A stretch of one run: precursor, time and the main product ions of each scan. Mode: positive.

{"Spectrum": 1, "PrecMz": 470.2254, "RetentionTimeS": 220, "peak_mz": [345.1439, 470.2301, 346.1469, 299.1400, 211.1267, 261.1074, 337.1046, 317.1433, 314.1080, 80.0549, 468.2977, 328.1327, 450.2234, 364.1493], "ab": [999, 456, 137, 110, 79, 79, 69, 64, 60, 59, 57, 56, 53, 51]}

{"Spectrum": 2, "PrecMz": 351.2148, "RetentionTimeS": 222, "peak_mz": [351.2132, 349.1974, 349.1650, 349.2499, 151.0742, 291.1234, 165.1322, 333.2558, 124.0793, 184.8841, 333.1935, 85.0994, 262.1011, 203.0473], "ab": [999, 161, 53, 51, 38, 33, 32, 30, 29, 28, 28, 28, 28, 27]}

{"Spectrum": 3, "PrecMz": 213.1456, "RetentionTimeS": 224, "peak_mz": [213.1446, 150.0601, 105.0328, 106.0336, 195.1348, 81.0673, 130.0856, 178.9994, 211.1235, 120.0900, 95.0805, 100.0449, 142.0908, 191.0813], "ab": [999, 255, 152, 123, 114, 77, 77, 75, 75, 64, 61, 61, 61, 55]}

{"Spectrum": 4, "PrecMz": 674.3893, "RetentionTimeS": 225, "peak_mz": [674.3915, 424.2245, 365.1346, 549.3076, 423.2136, 672.3834, 337.1037, 425.2223, 257.1270, 550.3103, 551.3073, 343.1614, 211.1203, 304.1806], "ab": [999, 275, 210, 195, 122, 96, 94, 91, 80, 63, 51, 44, 38, 38]}

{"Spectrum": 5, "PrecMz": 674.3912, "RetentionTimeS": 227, "peak_mz": [674.3873, 365.1358, 549.3060, 424.2232, 337.1075, 423.2160, 550.3051, 257.1270, 343.1618, 425.2233, 551.3368, 672.3901, 510.8101, 125.0575], "ab": [999, 450, 342, 250, 231, 109, 105, 91, 66, 62, 58, 49, 47, 46]}

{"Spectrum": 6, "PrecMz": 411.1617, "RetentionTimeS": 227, "peak_mz": [411.1588, 291.1199, 149.0569, 351.1439, 409.2554, 215.0216, 337.1380, 95.0474, 382.0766, 126.0894, 409.1890, 278.0427, 166.0907, 267.1261], "ab": [999, 287, 214, 176, 158, 100, 93, 91, 91, 89, 82, 80, 78, 76]}

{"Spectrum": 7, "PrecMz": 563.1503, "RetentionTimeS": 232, "peak_mz": [323.0800, 563.1480, 341.0904, 261.1080, 313.0931, 215.0221, 178.9998, 160.9946, 343.1496, 445.1174, 504.1344, 295.0822, 433.7115, 311.0597], "ab": [999, 827, 729, 530, 489, 402, 354, 314, 230, 206, 186, 179, 179, 162]}

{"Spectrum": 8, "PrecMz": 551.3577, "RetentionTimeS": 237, "peak_mz": [551.3582, 426.2752, 301.1911, 331.0603, 549.3467, 515.1943, 215.0226, 300.1832, 333.0585, 178.9997, 295.0868, 427.2775, 197.0106, 299.1700], "ab": [999, 589, 535, 392, 205, 185, 172, 163, 156, 105, 105, 102, 89, 87]}

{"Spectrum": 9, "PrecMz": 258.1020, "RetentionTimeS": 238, "peak_mz": [258.1023, 215.0223, 197.0128, 105.0325, 179.0016, 197.0846, 163.0742, 206.0895, 164.0784, 209.0695, 198.0142, 240.1324, 216.0284, 177.0704], "ab": [999, 921, 711, 373, 346, 344, 333, 240, 187, 148, 125, 107, 94, 71]}

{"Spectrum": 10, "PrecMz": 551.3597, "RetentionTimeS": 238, "peak_mz": [551.3590, 426.2750, 301.1909, 331.0613, 515.1959, 427.2764, 197.0112, 313.0948, 179.0004, 300.1823, 295.0856, 333.0588, 302.1934, 215.0245], "ab": [999, 579, 429, 323, 201, 169, 154, 137, 122, 118, 116, 83, 82, 78]}

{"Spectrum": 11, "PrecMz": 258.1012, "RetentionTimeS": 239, "peak_mz": [258.1010, 215.0229, 197.0105, 197.0824, 179.0013, 105.0316, 206.0876, 163.0745, 160.9886, 209.0682, 164.0785, 145.0680, 106.0361, 117.0888], "ab": [999, 370, 333, 213, 186, 185, 146, 144, 115, 89, 87, 67, 48, 42]}

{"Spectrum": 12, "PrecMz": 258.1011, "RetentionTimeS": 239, "peak_mz": [258.1013, 215.0215, 197.0115, 197.0834, 105.0319, 179.0018, 163.0745, 164.0775, 206.0871, 160.9902, 216.0245, 117.0889, 191.0585, 145.0692], "ab": [999, 501, 424, 252, 190, 189, 152, 147, 132, 80, 52, 51, 46, 45]}

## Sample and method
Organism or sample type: Homo sapiens
MS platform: maXis
Sample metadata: material: feces
Project: Danone fermentation study
Keywords: fecal, fermentation, fermented foods
